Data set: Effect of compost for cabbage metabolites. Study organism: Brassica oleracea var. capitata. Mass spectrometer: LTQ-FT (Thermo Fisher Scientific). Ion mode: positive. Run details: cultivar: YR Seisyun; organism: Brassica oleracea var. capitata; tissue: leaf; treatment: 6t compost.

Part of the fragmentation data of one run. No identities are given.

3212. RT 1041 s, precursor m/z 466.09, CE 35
Mz: [368.93, 345.11, 448.71, 207.13, 327.09, 447.60, 435.63, 430.08, 303.50]
int: [100, 96, 36, 23, 15, 10, 8, 5, 4]

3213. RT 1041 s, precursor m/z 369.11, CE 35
Mz: [207.01, 130.20]
int: [100, 5]

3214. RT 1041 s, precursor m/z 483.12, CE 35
Mz: [465.47, 442.25, 396.37, 466.27, 411.45, 448.89, 354.08, 367.04, 426.18, 321.32, 408.16, 423.33, 385.31, 369.02, 187.10, 283.40, 251.25, 368.18, 464.33]
int: [100, 12, 10, 10, 10, 10, 9, 6, 6, 5, 5, 5, 5, 5, 4, 4, 4, 3, 3]

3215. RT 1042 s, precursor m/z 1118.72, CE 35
Mz: [956.27, 598.06, 667.40]
int: [100, 79, 45]

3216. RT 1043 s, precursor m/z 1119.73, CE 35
Mz: [1031.33, 753.23, 755.67, 535.55, 887.88, 1061.82, 796.39]
int: [100, 74, 51, 40, 31, 22, 19]

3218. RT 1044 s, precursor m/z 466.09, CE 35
Mz: [368.58, 345.04, 369.27, 448.93, 447.88, 420.12, 303.42, 207.01, 223.89, 239.06, 268.12, 203.17, 340.20, 401.72, 421.96, 432.26, 375.71, 377.26, 199.18, 327.27]
int: [100, 50, 47, 31, 20, 11, 11, 11, 10, 7, 6, 6, 6, 5, 5, 5, 5, 4, 3, 3]

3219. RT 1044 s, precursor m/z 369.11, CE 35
Mz: [207.09, 249.22, 351.26, 327.20, 352.22, 174.20, 162.00, 130.11]
int: [100, 9, 6, 5, 5, 5, 4, 3]

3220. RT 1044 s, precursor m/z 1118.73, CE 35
Mz: [978.00, 1050.48, 1100.43, 452.28]
int: [100, 93, 25, 18]

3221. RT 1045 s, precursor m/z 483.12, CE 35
Mz: [465.76, 465.14, 208.08, 354.12, 442.00, 475.26, 400.86, 379.21, 368.99, 385.10, 374.98, 320.27, 335.00, 447.09, 408.11, 362.25, 302.83, 349.03, 466.60, 179.29, 251.20, 437.31, 174.16, 336.16, 459.67, 464.15, 176.99, 211.13]
int: [100, 58, 37, 32, 31, 25, 21, 16, 15, 13, 12, 10, 10, 9, 8, 8, 6, 6, 5, 5, 5, 4, 4, 4, 4, 4, 4, 4]

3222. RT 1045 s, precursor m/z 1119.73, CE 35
Mz: [970.45]
int: [100]

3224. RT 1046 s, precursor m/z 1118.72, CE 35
Mz: [649.88, 971.96, 1022.45, 486.18]
int: [100, 64, 32, 30]

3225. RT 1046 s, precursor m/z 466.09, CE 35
Mz: [368.79, 345.10, 448.93, 207.14, 448.03, 203.32, 352.21, 421.46, 303.72, 302.07, 449.93, 446.92, 252.21, 147.04, 286.72, 327.15, 437.28, 387.40, 369.50, 456.60]
int: [100, 11, 11, 10, 10, 8, 5, 5, 5, 5, 5, 4, 4, 4, 4, 4, 3, 3, 3, 3]

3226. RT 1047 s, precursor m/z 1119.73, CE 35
Mz: [833.88, 671.63, 706.63, 1008.51]
int: [100, 83, 66, 37]

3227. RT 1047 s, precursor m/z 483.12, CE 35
Mz: [354.27, 465.08, 465.76, 442.10, 408.29, 474.18, 208.08, 362.19, 286.21, 305.92, 227.03, 219.26, 381.22, 324.01, 257.00, 352.37, 466.59, 447.23, 440.36, 459.71, 320.50, 330.63, 239.21, 230.80, 396.20, 438.28, 245.06, 321.90]
int: [100, 88, 68, 45, 29, 26, 26, 21, 17, 17, 17, 17, 17, 16, 16, 16, 15, 11, 11, 11, 10, 10, 9, 8, 8, 8, 8, 8]

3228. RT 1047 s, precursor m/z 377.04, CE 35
Mz: [308.97, 307.99]
int: [100, 33]

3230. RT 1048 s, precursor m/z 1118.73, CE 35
Mz: [969.34, 903.54]
int: [100, 33]

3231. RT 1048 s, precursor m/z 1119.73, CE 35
Mz: [671.74, 674.37, 980.24, 948.47, 1101.22]
int: [100, 91, 80, 67, 55]

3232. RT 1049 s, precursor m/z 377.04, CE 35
Mz: [308.99, 308.02]
int: [100, 29]

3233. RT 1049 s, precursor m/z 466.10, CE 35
Mz: [368.96, 448.34, 330.37, 207.29, 345.10, 457.83, 457.03, 449.12, 360.68, 421.51, 399.75, 315.03, 286.20, 425.13, 303.45, 416.07, 294.24, 240.69, 287.11, 239.36, 224.85, 431.23, 433.80, 175.23, 298.22]
int: [100, 24, 20, 19, 18, 15, 14, 13, 10, 7, 7, 6, 6, 6, 6, 5, 5, 4, 4, 4, 4, 3, 3, 3, 3]

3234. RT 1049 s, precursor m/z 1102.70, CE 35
Mz: [666.29, 665.31, 1084.57, 647.31, 648.33, 486.28, 1044.45, 485.30, 607.27, 892.35, 1083.41, 971.43, 989.51, 1043.55, 339.11, 608.34, 893.39, 1074.30, 745.27, 504.25, 487.29, 632.30, 746.29, 638.42, 834.35, 536.67, 731.47, 970.45]
int: [100, 74, 47, 26, 24, 23, 20, 19, 11, 10, 9, 7, 7, 7, 7, 7, 6, 5, 5, 5, 5, 4, 4, 4, 4, 4, 3, 3]

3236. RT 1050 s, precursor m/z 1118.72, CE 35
Mz: [1000.60, 667.20]
int: [100, 76]

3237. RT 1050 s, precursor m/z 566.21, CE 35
Mz: [485.48, 225.04, 486.42, 324.93, 538.23, 548.20, 386.44, 393.10, 529.64, 548.84, 535.97, 432.21, 309.30, 530.76, 354.61, 207.27, 467.70, 492.32, 488.40, 319.42, 383.96, 501.07, 521.45, 229.27, 557.70, 552.95, 423.09, 353.21]
int: [100, 89, 82, 54, 37, 25, 25, 25, 25, 21, 20, 20, 20, 20, 17, 15, 14, 12, 11, 11, 8, 8, 6, 5, 5, 5, 4, 4]

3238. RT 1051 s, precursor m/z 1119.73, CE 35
Mz: [987.55, 829.52, 867.36, 826.16, 665.45]
int: [100, 97, 94, 63, 24]

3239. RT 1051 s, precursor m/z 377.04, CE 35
Mz: [308.98, 308.03]
int: [100, 37]

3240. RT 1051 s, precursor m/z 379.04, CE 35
Mz: [310.96, 309.98]
int: [100, 34]

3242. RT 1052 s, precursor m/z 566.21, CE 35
Mz: [225.05, 369.05, 207.22, 548.27, 386.39, 486.41, 485.55, 530.23, 526.50, 523.39, 299.14, 174.91, 354.80, 506.53, 353.07, 342.31, 309.33, 273.15, 302.62, 505.52, 481.49, 530.96, 494.88, 385.65, 493.70, 513.00, 218.10, 451.39]
int: [100, 47, 37, 34, 33, 23, 16, 14, 13, 12, 11, 11, 11, 11, 11, 10, 10, 9, 6, 6, 6, 6, 5, 5, 5, 5, 4, 4]

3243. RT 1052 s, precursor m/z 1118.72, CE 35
Mz: [1100.50, 969.04, 486.03, 916.79]
int: [100, 91, 19, 8]

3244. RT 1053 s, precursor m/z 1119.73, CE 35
Mz: [670.75, 708.16, 521.41, 1091.39]
int: [100, 83, 75, 63]

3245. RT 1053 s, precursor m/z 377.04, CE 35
Mz: [309.04, 308.14]
int: [100, 46]

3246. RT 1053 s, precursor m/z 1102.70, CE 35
Mz: [665.29, 666.30, 1084.58, 485.24, 647.24, 648.27, 1044.56, 486.24, 607.27, 339.14, 892.41, 1043.32, 1083.43, 891.59, 971.56, 608.22, 893.35, 989.50, 745.29, 874.55, 598.31, 487.32, 970.49, 875.62, 988.24, 599.35, 357.36, 536.19]
int: [100, 76, 52, 33, 30, 26, 21, 18, 15, 14, 12, 11, 10, 7, 7, 6, 6, 6, 5, 5, 5, 5, 5, 5, 4, 4, 4, 4]

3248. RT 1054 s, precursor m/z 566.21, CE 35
Mz: [225.12, 207.18, 548.59, 324.90, 386.47, 530.64, 493.36, 434.96]
int: [100, 28, 26, 17, 12, 7, 5, 5]

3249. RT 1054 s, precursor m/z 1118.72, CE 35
Mz: [1100.27, 749.51, 1091.75]
int: [100, 46, 35]

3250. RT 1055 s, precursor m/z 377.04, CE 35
Mz: [309.01, 307.98]
int: [100, 28]

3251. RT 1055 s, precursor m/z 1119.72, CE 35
Mz: [720.16, 1101.46]
int: [100, 77]

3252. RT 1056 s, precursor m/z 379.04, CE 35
Mz: [310.96, 309.99]
int: [100, 32]

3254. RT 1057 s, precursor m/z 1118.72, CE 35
Mz: [924.57, 768.16, 861.85]
int: [100, 80, 70]

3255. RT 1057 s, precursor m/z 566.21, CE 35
Mz: [368.82, 486.14, 323.42, 225.13, 396.29, 548.36, 509.25, 261.06, 557.46, 522.33, 327.64, 288.00, 374.06, 530.81, 281.46, 285.18, 492.43, 416.22, 556.81, 309.41, 310.30, 207.17, 485.48, 506.00, 386.40, 385.67, 324.21]
int: [100, 73, 72, 65, 49, 47, 46, 39, 36, 35, 30, 29, 26, 23, 21, 21, 16, 16, 13, 9, 9, 8, 8, 7, 7, 7, 7]

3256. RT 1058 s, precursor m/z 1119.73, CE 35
Mz: [1074.88, 1055.42, 641.37, 939.65, 763.43]
int: [100, 70, 43, 43, 38]

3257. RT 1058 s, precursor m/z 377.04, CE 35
Mz: [308.93, 308.01]
int: [100, 33]

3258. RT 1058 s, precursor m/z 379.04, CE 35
Mz: [310.97, 309.99]
int: [100, 32]

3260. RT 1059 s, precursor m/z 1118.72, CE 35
Mz: [680.51, 866.37, 854.98, 327.38]
int: [100, 60, 47, 27]

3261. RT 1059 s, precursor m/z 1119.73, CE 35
Mz: [1088.05, 811.60, 1061.53, 681.15, 506.37, 667.37]
int: [100, 40, 32, 18, 16, 11]

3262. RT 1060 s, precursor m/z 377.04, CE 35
Mz: [308.97, 307.93]
int: [100, 31]

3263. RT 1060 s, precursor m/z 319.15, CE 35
Mz: [277.19, 284.22, 302.04, 301.11]
int: [100, 70, 21, 16]

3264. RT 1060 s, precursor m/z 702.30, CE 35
Mz: [219.24, 684.32, 571.20, 358.32, 522.30, 673.25, 609.38, 237.17, 604.86, 666.12, 201.09, 520.72, 685.10, 309.08, 442.35, 689.79, 557.11, 641.51, 429.12, 503.30, 512.36, 460.13, 636.31, 302.31, 477.26, 625.56, 397.33, 588.93]
int: [100, 34, 26, 23, 21, 15, 15, 14, 12, 10, 10, 9, 9, 9, 9, 8, 7, 7, 6, 6, 6, 6, 6, 5, 5, 5, 5, 5]

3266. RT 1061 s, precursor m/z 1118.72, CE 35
Mz: [1069.14, 944.17, 1054.64, 650.27]
int: [100, 33, 19, 13]

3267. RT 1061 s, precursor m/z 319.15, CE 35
Mz: [277.11, 284.14, 302.12, 301.16]
int: [100, 69, 20, 18]

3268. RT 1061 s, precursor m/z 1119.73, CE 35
Mz: [1102.30, 800.04, 655.27]
int: [100, 23, 14]

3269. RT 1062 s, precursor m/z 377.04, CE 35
Mz: [309.08, 308.03]
int: [100, 35]

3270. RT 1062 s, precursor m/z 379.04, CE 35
Mz: [310.95, 309.91]
int: [100, 32]

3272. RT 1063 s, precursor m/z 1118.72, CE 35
Mz: [1094.70, 904.11, 583.29, 1035.49, 1091.45, 990.22, 519.20]
int: [100, 37, 25, 24, 6, 5, 4]
